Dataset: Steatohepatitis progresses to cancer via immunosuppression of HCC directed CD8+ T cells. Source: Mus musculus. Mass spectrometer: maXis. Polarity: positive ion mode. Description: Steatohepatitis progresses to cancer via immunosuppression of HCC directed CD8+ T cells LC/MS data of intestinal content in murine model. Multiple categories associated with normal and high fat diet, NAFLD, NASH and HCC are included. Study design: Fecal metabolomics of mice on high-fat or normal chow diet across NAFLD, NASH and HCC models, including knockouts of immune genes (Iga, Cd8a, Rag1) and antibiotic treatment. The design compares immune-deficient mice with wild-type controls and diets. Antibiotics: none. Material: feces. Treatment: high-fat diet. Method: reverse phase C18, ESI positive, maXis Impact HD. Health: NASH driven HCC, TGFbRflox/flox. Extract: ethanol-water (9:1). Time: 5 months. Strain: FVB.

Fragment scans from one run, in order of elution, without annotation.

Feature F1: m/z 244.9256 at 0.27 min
[104.108,999]; [105.108,45]; [185.960,98]; [203.050,365]

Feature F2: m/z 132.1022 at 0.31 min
[86.098,999]; [132.102,778]

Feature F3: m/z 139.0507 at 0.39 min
[97.041,13]; [98.975,22]; [99.867,11]; [121.040,217]; [122.047,18];
[137.045,12]; [139.050,999]

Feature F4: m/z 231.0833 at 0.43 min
[86.099,172]; [100.006,49]; [100.077,100]; [113.060,46]; [115.090,44];
[137.957,63]; [143.957,43]; [153.072,49]; [169.099,49]; [213.167,46];
[214.160,50]; [225.131,49]; [228.065,43]; [231.082,999]

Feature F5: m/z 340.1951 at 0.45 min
[86.098,314]; [132.102,999]; [133.106,104]; [159.028,66]

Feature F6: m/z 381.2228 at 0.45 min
[112.054,61]; [126.056,373]; [132.101,150]; [137.046,108]; [138.055,164];
[144.064,232]; [168.065,95]; [175.001,80]; [186.075,514]; [204.087,999];
[205.090,65]; [231.089,78]; [250.128,734]; [379.280,60]

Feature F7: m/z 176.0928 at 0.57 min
[76.046,82]; [84.047,143]; [104.074,82]; [118.089,173]; [129.100,319];
[129.982,74]; [130.049,252]; [130.086,136]; [147.998,74]; [157.098,126];
[158.084,143]; [159.074,173]; [160.074,134]; [176.092,999]

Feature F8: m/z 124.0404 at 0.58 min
[84.049,123]; [84.960,104]; [95.051,586]; [96.053,123]; [105.073,91];
[106.076,73]; [124.040,999]

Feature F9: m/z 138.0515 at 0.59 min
[91.056,125]; [92.060,105]; [126.942,90]; [138.053,999]

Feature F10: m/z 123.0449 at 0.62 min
[95.050,211]; [123.044,999]

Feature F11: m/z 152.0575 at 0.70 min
[84.084,50]; [105.059,78]; [106.047,61]; [109.051,81]; [110.031,61];
[115.992,53]; [124.084,75]; [125.005,81]; [135.028,92]; [136.010,70];
[136.037,64]; [140.031,84]; [152.056,999]

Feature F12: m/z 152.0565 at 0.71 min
[103.071,77]; [116.983,88]; [124.998,94]; [135.033,157]; [137.044,63];
[152.059,999]

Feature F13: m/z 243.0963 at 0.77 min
[84.083,141]; [84.961,119]; [110.072,274]; [126.065,205]; [127.051,999];
[128.051,310]; [129.013,132]; [136.050,141]; [137.061,228]; [166.085,210];
[185.025,173]; [221.057,173]; [228.107,119]; [234.111,137]

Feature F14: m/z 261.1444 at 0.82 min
[86.099,209]; [120.077,56]; [128.107,95]; [131.058,270]; [143.119,68];
[148.060,89]; [182.118,106]; [190.069,82]; [198.113,65]; [200.126,927];
[201.080,74]; [218.137,63]; [228.122,511]; [246.133,999]

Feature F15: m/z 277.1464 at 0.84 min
[85.030,299]; [86.095,802]; [88.043,272]; [131.083,208]; [132.105,353];
[138.054,363]; [161.072,390]; [171.107,230]; [212.133,417]; [230.140,999];
[232.154,267]; [258.133,556]; [260.147,428]; [277.146,353]

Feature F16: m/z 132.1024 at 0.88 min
[84.952,63]; [86.099,999]; [97.064,52]; [103.053,151]; [105.046,44];
[114.021,63]; [115.039,67]; [122.017,44]; [132.102,643]

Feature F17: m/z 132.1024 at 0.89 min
[79.000,42]; [84.960,97]; [86.098,939]; [87.102,66]; [90.947,38];
[103.055,256]; [132.103,999]

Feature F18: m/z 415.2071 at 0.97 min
[120.083,120]; [126.056,277]; [137.047,192]; [138.054,209]; [144.064,358];
[168.064,209]; [186.074,89]; [199.098,65]; [204.085,999]; [248.128,63];
[250.129,518]; [251.132,69]; [272.110,124]; [324.667,72]

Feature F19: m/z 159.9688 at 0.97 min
[85.022,250]; [90.947,232]; [97.973,232]; [112.024,303]; [116.980,169];
[120.079,553]; [121.083,205]; [130.081,303]; [132.083,187]; [136.954,241];
[141.958,312]; [142.126,348]; [142.951,294]; [159.967,999]

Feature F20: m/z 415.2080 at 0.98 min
[120.084,120]; [126.056,151]; [127.037,151]; [137.047,360]; [144.065,228];
[166.085,120]; [168.069,115]; [186.075,467]; [187.104,79]; [204.085,999];
[205.089,130]; [250.127,728]; [251.129,106]; [272.109,94]

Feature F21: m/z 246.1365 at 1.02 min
[98.973,193]; [102.039,163]; [116.073,158]; [133.063,183]; [144.103,173];
[184.040,242]; [187.039,183]; [188.071,173]; [200.136,346]; [212.059,193];
[228.064,213]; [228.128,237]; [229.115,203]; [246.135,999]

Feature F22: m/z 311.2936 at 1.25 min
[83.088,662]; [95.086,591]; [99.078,506]; [111.119,675]; [120.080,675];
[123.119,802]; [137.045,999]; [149.134,521]; [166.084,549]; [167.088,577];
[182.082,493]; [265.248,816]; [309.279,718]; [311.293,830]

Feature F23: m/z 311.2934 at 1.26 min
[83.087,280]; [85.104,212]; [163.146,311]; [165.057,388]; [166.086,238];
[183.083,202]; [245.221,331]; [247.248,233]; [264.119,311]; [265.251,316];
[291.097,202]; [292.114,352]; [302.174,248]; [311.292,999]

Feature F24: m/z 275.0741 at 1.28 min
[110.076,102]; [148.996,114]; [159.027,999]; [161.032,137]; [177.023,110];
[182.949,137]; [187.112,157]; [216.062,110]; [251.079,180]; [258.051,161];
[264.055,114]; [265.167,149]; [273.115,357]; [275.073,560]

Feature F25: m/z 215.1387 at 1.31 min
[98.977,155]; [116.069,376]; [154.121,102]; [156.064,116]; [167.206,106];
[187.082,102]; [191.961,109]; [198.073,169]; [198.113,894]; [199.113,91];
[200.130,215]; [201.123,113]; [209.976,91]; [215.137,999]

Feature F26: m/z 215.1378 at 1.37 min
[116.070,401]; [119.049,76]; [129.081,92]; [131.953,67]; [150.969,60];
[173.983,58]; [191.972,65]; [192.986,125]; [196.997,78]; [198.074,231];
[198.111,546]; [200.126,249]; [203.013,69]; [215.137,999]

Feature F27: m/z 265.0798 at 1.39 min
[87.058,86]; [117.056,138]; [120.083,162]; [122.072,199]; [132.110,86];
[149.032,118]; [151.152,108]; [152.056,999]; [166.085,118]; [182.086,91];
[191.043,101]; [235.989,86]; [243.122,108]; [265.076,514]

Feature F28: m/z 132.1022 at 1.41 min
[84.963,136]; [86.098,799]; [87.101,138]; [103.056,303]; [110.014,67];
[113.939,42]; [122.021,54]; [132.104,999]

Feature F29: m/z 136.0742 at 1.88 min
[91.059,81]; [93.022,95]; [107.048,64]; [112.093,100]; [115.050,75];
[132.044,109]; [136.074,999]

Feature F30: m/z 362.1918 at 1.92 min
[116.071,157]; [132.101,144]; [140.074,245]; [200.130,431]; [201.128,133];
[203.103,519]; [218.136,167]; [231.097,999]; [307.166,260]; [325.176,364];
[343.184,277]; [360.183,159]; [360.685,337]; [362.196,665]

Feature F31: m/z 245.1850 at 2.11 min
[86.099,235]; [98.059,68]; [113.093,96]; [114.090,233]; [120.086,175];
[132.102,211]; [147.118,135]; [180.083,75]; [223.281,73]; [228.161,295];
[237.136,85]; [238.152,79]; [243.130,105]; [245.184,999]

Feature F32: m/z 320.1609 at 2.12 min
[86.099,692]; [116.073,272]; [120.083,328]; [143.117,662]; [150.057,613];
[159.112,999]; [160.120,239]; [171.114,753]; [173.128,332]; [187.109,460];
[201.122,232]; [207.082,158]; [305.155,195]; [318.202,221]

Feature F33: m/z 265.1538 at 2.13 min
[86.098,128]; [100.078,77]; [116.074,235]; [117.080,90]; [118.084,65];
[120.083,445]; [121.082,110]; [158.095,61]; [166.086,539]; [201.125,66];
[233.121,68]; [248.128,196]; [263.141,107]; [265.153,999]

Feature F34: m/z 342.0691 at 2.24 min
[86.099,230]; [116.073,268]; [129.103,156]; [229.150,131]; [232.029,179];
[243.072,122]; [246.042,423]; [247.049,333]; [258.042,322]; [294.045,676];
[295.047,123]; [306.046,999]; [307.052,279]; [308.049,135]

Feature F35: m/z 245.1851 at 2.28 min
[84.082,103]; [86.098,999]; [87.101,117]; [120.082,90]; [132.102,136];
[139.090,86]; [180.104,182]; [182.114,147]; [198.115,232]; [200.181,94];
[227.084,161]; [228.125,115]; [236.179,88]; [245.189,796]

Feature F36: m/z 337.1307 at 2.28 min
[81.072,151]; [86.098,382]; [99.082,999]; [110.072,222]; [173.095,144];
[173.135,149]; [219.136,464]; [237.146,268]; [255.156,146]; [319.119,300];
[335.107,318]; [335.150,167]; [335.192,197]; [337.135,238]

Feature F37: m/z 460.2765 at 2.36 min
[86.097,711]; [116.073,506]; [147.075,952]; [173.129,526]; [182.081,396];
[201.122,832]; [214.109,329]; [215.138,661]; [217.120,359]; [260.161,999];
[406.231,513]; [458.209,342]; [458.268,443]; [458.313,329]

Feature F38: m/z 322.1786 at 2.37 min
[86.098,306]; [116.073,286]; [119.086,123]; [120.083,281]; [151.124,160];
[191.082,137]; [226.141,212]; [287.203,178]; [294.181,443]; [303.192,156];
[305.156,143]; [305.214,206]; [320.158,295]; [322.180,999]

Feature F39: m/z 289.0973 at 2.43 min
[86.095,58]; [119.083,41]; [120.049,69]; [144.109,41]; [147.118,50];
[187.095,56]; [227.083,40]; [229.158,51]; [243.088,58]; [267.099,55];
[270.077,51]; [271.090,44]; [287.195,151]; [289.097,999]

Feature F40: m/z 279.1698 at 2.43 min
[84.084,62]; [86.099,999]; [87.100,111]; [116.075,48]; [120.081,153];
[151.064,84]; [158.084,47]; [166.049,128]; [166.089,170]; [173.137,51];
[214.079,52]; [232.094,278]; [262.135,85]; [279.168,553]

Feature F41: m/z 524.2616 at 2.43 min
[116.072,45]; [120.083,60]; [182.087,57]; [208.099,76]; [226.106,64];
[229.152,65]; [325.150,76]; [345.181,87]; [381.211,153]; [409.208,166];
[440.220,46]; [504.251,44]; [521.296,46]; [524.259,999]

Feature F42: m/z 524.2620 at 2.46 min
[116.073,133]; [190.090,73]; [208.094,142]; [226.107,68]; [244.122,142];
[263.142,83]; [345.182,131]; [355.162,73]; [381.210,137]; [409.206,171];
[488.235,62]; [506.247,82]; [522.264,63]; [524.258,999]

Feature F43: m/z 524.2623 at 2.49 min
[116.073,132]; [120.082,144]; [178.087,119]; [208.097,78]; [213.125,82];
[226.108,69]; [244.120,146]; [325.148,105]; [345.178,169]; [381.213,151];
[409.202,109]; [440.217,119]; [488.241,97]; [524.263,999]

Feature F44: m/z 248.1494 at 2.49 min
[109.068,155]; [118.085,552]; [160.135,263]; [173.104,180]; [173.128,280];
[184.099,167]; [189.091,163]; [201.137,217]; [202.110,326]; [202.138,226];
[207.081,184]; [213.130,188]; [230.126,289]; [248.147,999]

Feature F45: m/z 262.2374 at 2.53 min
[86.097,86]; [102.035,88]; [116.080,68]; [132.102,47]; [141.129,49];
[172.079,39]; [191.094,35]; [201.088,37]; [215.121,57]; [232.064,38];
[240.062,33]; [244.068,51]; [249.076,42]; [262.237,999]

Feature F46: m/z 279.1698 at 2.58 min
[86.098,445]; [116.069,98]; [120.082,999]; [121.087,224]; [132.104,94];
[156.079,71]; [166.081,98]; [202.106,71]; [215.108,79]; [233.169,115];
[243.137,79]; [255.014,73]; [263.132,79]; [279.168,896]

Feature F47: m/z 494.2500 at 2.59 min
[86.098,224]; [116.074,208]; [120.083,160]; [136.076,210]; [178.085,186];
[185.163,107]; [196.092,120]; [214.107,117]; [229.153,107]; [249.123,114];
[263.139,133]; [325.158,175]; [440.218,111]; [494.249,999]

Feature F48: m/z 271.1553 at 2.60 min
[84.083,125]; [86.098,148]; [130.998,108]; [132.100,96]; [140.071,157];
[225.090,113]; [231.097,87]; [234.165,85]; [237.145,92]; [248.124,110];
[253.145,179]; [254.114,92]; [269.070,92]; [271.153,999]

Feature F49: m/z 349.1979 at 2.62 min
[86.097,427]; [120.080,433]; [121.040,537]; [147.117,318]; [187.144,312];
[188.144,323]; [223.147,370]; [234.121,999]; [237.085,676]; [295.200,427];
[313.175,497]; [315.187,323]; [331.200,468]; [332.192,456]

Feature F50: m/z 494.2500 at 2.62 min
[86.098,400]; [104.054,167]; [120.082,368]; [159.093,160]; [196.097,169];
[211.101,160]; [213.124,229]; [215.141,197]; [440.225,247]; [469.173,210];
[491.239,247]; [491.264,249]; [492.258,293]; [494.250,999]

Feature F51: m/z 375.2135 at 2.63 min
[86.099,503]; [116.071,211]; [120.082,250]; [140.108,387]; [185.126,149];
[197.126,163]; [215.139,274]; [242.150,309]; [243.134,999]; [244.136,205];
[261.153,178]; [373.211,133]; [373.244,297]; [375.213,833]

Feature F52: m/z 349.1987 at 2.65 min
[86.099,966]; [120.080,541]; [173.130,373]; [175.112,313]; [215.138,723];
[232.060,532]; [234.123,826]; [237.083,775]; [313.175,747]; [313.217,411];
[331.130,906]; [331.186,738]; [347.162,625]; [347.198,999]

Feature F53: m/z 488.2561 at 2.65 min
[86.097,989]; [116.073,656]; [157.131,744]; [173.126,636]; [183.145,607];
[211.144,774]; [215.128,725]; [231.118,597]; [244.094,627]; [244.127,666];
[259.106,685]; [279.135,999]; [486.240,803]; [486.287,734]

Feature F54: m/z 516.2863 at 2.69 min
[116.069,221]; [120.081,226]; [173.095,251]; [207.112,233]; [243.134,170];
[270.148,226]; [286.139,165]; [386.198,175]; [398.235,168]; [513.229,168];
[513.300,214]; [514.227,212]; [514.280,240]; [516.288,999]

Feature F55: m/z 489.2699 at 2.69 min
[86.098,370]; [116.075,212]; [120.082,148]; [201.107,163]; [211.143,165];
[213.123,108]; [215.140,195]; [229.112,125]; [234.129,108]; [279.128,142];
[350.125,112]; [374.211,138]; [487.251,315]; [489.268,999]

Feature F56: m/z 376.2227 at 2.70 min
[86.098,774]; [116.070,489]; [120.084,323]; [127.087,227]; [140.107,185];
[160.077,164]; [187.104,242]; [197.130,240]; [233.165,196]; [243.135,627];
[244.135,242]; [261.158,196]; [374.228,353]; [376.220,999]

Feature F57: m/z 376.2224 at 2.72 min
[86.098,899]; [116.071,981]; [120.082,739]; [132.100,345]; [156.080,274];
[197.131,323]; [215.117,284]; [215.139,466]; [216.139,476]; [243.133,654];
[279.134,320]; [355.190,270]; [374.230,537]; [376.218,999]

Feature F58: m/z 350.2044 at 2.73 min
[86.098,835]; [120.084,631]; [185.132,606]; [202.111,786]; [216.125,540];
[229.156,459]; [231.084,557]; [234.123,508]; [251.120,442]; [289.217,549];
[315.199,442]; [331.201,606]; [348.161,720]; [350.208,999]

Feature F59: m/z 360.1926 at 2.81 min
[86.099,536]; [116.072,999]; [120.082,919]; [147.114,628]; [183.087,496];
[201.123,397]; [213.126,688]; [217.130,377]; [245.127,827]; [263.137,377];
[297.177,503]; [341.087,470]; [358.200,761]; [360.189,529]

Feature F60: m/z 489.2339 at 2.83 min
[120.082,263]; [136.077,519]; [181.098,442]; [199.110,424]; [213.120,343];
[217.134,252]; [229.154,312]; [263.136,368]; [340.136,270]; [471.219,498];
[487.173,277]; [487.201,242]; [487.258,403]; [489.235,999]

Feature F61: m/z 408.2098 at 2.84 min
[86.097,679]; [116.072,367]; [120.083,624]; [129.103,415]; [166.086,312];
[195.114,332]; [201.121,340]; [213.120,639]; [243.133,940]; [293.128,300];
[298.199,999]; [405.711,312]; [406.183,450]; [408.210,549]

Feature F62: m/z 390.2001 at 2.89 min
[120.082,109]; [166.088,143]; [217.134,90]; [228.147,107]; [247.137,83];
[273.126,131]; [291.168,173]; [293.144,172]; [313.151,207]; [371.127,144];
[388.180,219]; [388.226,213]; [388.270,150]; [390.198,999]

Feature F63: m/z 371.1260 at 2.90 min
[116.074,42]; [126.092,48]; [140.072,92]; [148.074,294]; [166.086,999];
[167.090,56]; [228.033,66]; [273.160,89]; [291.169,557]; [292.173,199];
[369.190,113]; [371.127,102]

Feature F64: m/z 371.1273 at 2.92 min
[86.098,51]; [116.072,76]; [148.076,284]; [149.079,55]; [166.087,999];
[167.089,113]; [227.170,67]; [228.033,106]; [254.159,66]; [273.161,108];
[291.170,779]; [292.174,114]; [369.185,59]; [371.129,56]

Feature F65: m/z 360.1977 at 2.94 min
[86.099,508]; [116.070,213]; [132.102,324]; [133.107,196]; [199.181,273];
[215.118,147]; [216.128,145]; [227.175,882]; [229.104,149]; [229.155,999];
[231.179,162]; [245.190,196]; [358.175,220]; [358.269,216]

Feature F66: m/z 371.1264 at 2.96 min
[86.101,100]; [100.077,98]; [120.082,177]; [148.078,310]; [164.072,95];
[166.088,999]; [167.092,160]; [208.058,201]; [215.139,112]; [229.149,98];
[273.158,198]; [291.169,605]; [292.172,158]; [352.203,98]

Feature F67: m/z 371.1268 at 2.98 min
[148.077,243]; [166.086,999]; [215.139,56]; [228.032,65]; [273.164,59];
[291.169,424]; [292.171,145]; [371.125,83]

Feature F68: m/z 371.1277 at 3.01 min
[86.099,70]; [120.079,54]; [148.076,260]; [149.083,68]; [166.086,999];
[167.089,123]; [209.136,54]; [223.110,75]; [228.030,55]; [273.160,169];
[291.167,462]; [292.171,92]; [293.187,113]; [357.213,59]

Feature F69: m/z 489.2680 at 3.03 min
[86.099,172]; [116.070,260]; [159.095,169]; [211.146,166]; [213.108,195];
[259.108,186]; [263.135,268]; [311.218,203]; [376.178,178]; [378.182,192];
[469.270,186]; [486.314,200]; [487.321,186]; [489.272,999]

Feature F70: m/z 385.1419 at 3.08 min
[124.076,73]; [180.101,852]; [181.105,92]; [303.169,999]; [304.171,174]

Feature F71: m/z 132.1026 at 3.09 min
[86.098,999]; [87.100,101]; [113.963,115]; [132.102,572]

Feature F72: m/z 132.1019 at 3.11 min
[81.968,78]; [86.097,999]; [87.097,118]; [97.992,51]; [132.100,761]

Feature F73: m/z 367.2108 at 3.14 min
[93.070,259]; [113.061,348]; [116.070,413]; [135.117,283]; [165.099,288];
[189.107,249]; [237.153,263]; [270.193,413]; [289.186,423]; [349.208,333];
[351.207,393]; [365.178,279]; [365.227,477]; [367.212,999]

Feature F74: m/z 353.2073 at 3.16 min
[116.072,125]; [121.039,126]; [134.096,259]; [139.051,999]; [152.076,80];
[197.128,59]; [211.146,67]; [236.051,60]; [289.220,85]; [301.145,59];
[335.179,78]; [351.136,67]; [351.214,94]; [353.207,895]

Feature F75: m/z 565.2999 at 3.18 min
[177.089,46]; [178.103,51]; [189.126,110]; [193.085,41]; [217.120,49];
[219.137,999]; [220.137,114]; [235.130,156]; [247.134,44]; [265.143,444];
[266.145,58]; [283.154,353]; [284.156,55]; [563.296,42]

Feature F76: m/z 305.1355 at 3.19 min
[120.082,77]; [124.074,174]; [144.104,47]; [159.093,66]; [162.091,40];
[180.102,692]; [181.101,55]; [214.088,41]; [253.195,55]; [271.823,40];
[289.215,41]; [303.134,41]; [303.167,124]; [305.135,999]

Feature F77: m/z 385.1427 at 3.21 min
[120.082,40]; [124.077,108]; [180.102,999]; [181.106,78]; [303.170,399];
[304.177,58]; [305.185,122]

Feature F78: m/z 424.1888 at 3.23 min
[116.073,108]; [124.076,160]; [180.102,999]; [181.105,183]; [236.058,71];
[287.186,64]; [289.179,67]; [303.168,670]; [304.174,173]; [327.132,84];
[369.245,87]; [379.153,67]; [422.244,128]; [424.186,495]

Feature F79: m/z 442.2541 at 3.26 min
[86.098,204]; [116.071,410]; [182.115,60]; [183.149,50]; [200.126,510];
[201.129,70]; [211.142,46]; [215.138,492]; [216.142,85]; [228.123,799];
[229.124,76]; [327.192,999]; [328.194,167]; [442.258,96]

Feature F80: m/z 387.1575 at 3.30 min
[120.083,46]; [126.094,47]; [134.098,159]; [180.102,999]; [303.169,72];
[305.182,143]; [306.189,69]; [385.218,58]

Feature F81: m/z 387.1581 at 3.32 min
[120.085,72]; [134.097,76]; [175.143,45]; [180.102,999]; [181.101,96];
[184.109,44]; [197.133,54]; [273.124,51]; [305.184,246]; [371.255,46];
[385.038,47]; [385.173,78]; [385.220,115]; [387.154,64]

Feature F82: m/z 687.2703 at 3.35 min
[180.101,124]; [213.121,60]; [297.124,451]; [298.126,60]; [316.142,58];
[404.191,63]; [464.215,999]; [465.220,412]; [466.230,88]; [562.179,102];
[589.302,770]; [590.309,357]; [685.261,60]; [687.266,767]

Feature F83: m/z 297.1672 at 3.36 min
[86.096,91]; [121.030,79]; [160.121,79]; [161.095,75]; [197.099,199];
[225.099,134]; [235.163,93]; [248.143,104]; [263.130,79]; [277.162,77];
[278.719,91]; [295.087,84]; [295.145,106]; [297.163,999]

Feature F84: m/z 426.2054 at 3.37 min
[180.101,999]; [181.107,78]; [305.185,389]; [306.185,43]; [353.244,118];
[354.249,44]; [371.257,102]; [389.265,64]; [424.189,126]; [424.257,42];
[426.202,63]

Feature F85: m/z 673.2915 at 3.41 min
[136.073,34]; [164.068,33]; [180.101,36]; [215.139,31]; [285.163,68];
[343.165,319]; [344.172,667]; [345.178,116]; [469.261,109]; [470.267,30];
[548.206,160]; [549.220,29]; [673.292,999]

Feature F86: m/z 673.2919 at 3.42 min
[213.120,48]; [285.157,71]; [333.180,57]; [343.163,465]; [344.172,689];
[345.178,104]; [364.186,59]; [381.100,55]; [418.224,57]; [469.264,102];
[470.264,65]; [548.206,139]; [671.391,50]; [673.290,999]

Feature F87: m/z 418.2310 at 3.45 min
[120.085,68]; [131.068,60]; [138.094,63]; [180.102,68]; [188.068,64];
[213.124,67]; [227.118,319]; [229.150,92]; [321.174,63]; [398.167,116];
[400.229,75]; [401.226,60]; [402.223,68]; [418.231,999]

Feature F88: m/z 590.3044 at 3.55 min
[86.097,62]; [173.125,65]; [203.119,155]; [213.123,999]; [214.130,164];
[217.134,63]; [231.116,123]; [277.121,69]; [316.120,74]; [319.161,81];
[333.182,134]; [334.182,63]; [588.351,72]; [590.296,693]

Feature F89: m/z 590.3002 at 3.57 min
[120.079,111]; [136.074,84]; [180.102,144]; [203.117,112]; [213.123,999];
[214.125,250]; [231.116,139]; [245.127,162]; [333.180,635]; [334.178,106];
[347.100,101]; [360.189,105]; [477.230,81]; [590.308,852]

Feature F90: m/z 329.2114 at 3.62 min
[131.087,494]; [147.119,437]; [160.132,322]; [173.128,333]; [233.116,484];
[253.197,999]; [254.200,322]; [291.196,702]; [293.176,343]; [293.214,562];
[295.096,677]; [309.216,395]; [312.200,322]; [327.185,666]

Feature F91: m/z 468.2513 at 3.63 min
[211.121,76]; [225.132,77]; [271.145,189]; [285.158,249]; [286.153,89];
[343.162,285]; [344.172,999]; [345.177,299]; [389.210,78]; [448.223,84];
[451.278,96]; [465.263,102]; [466.284,193]; [468.247,921]
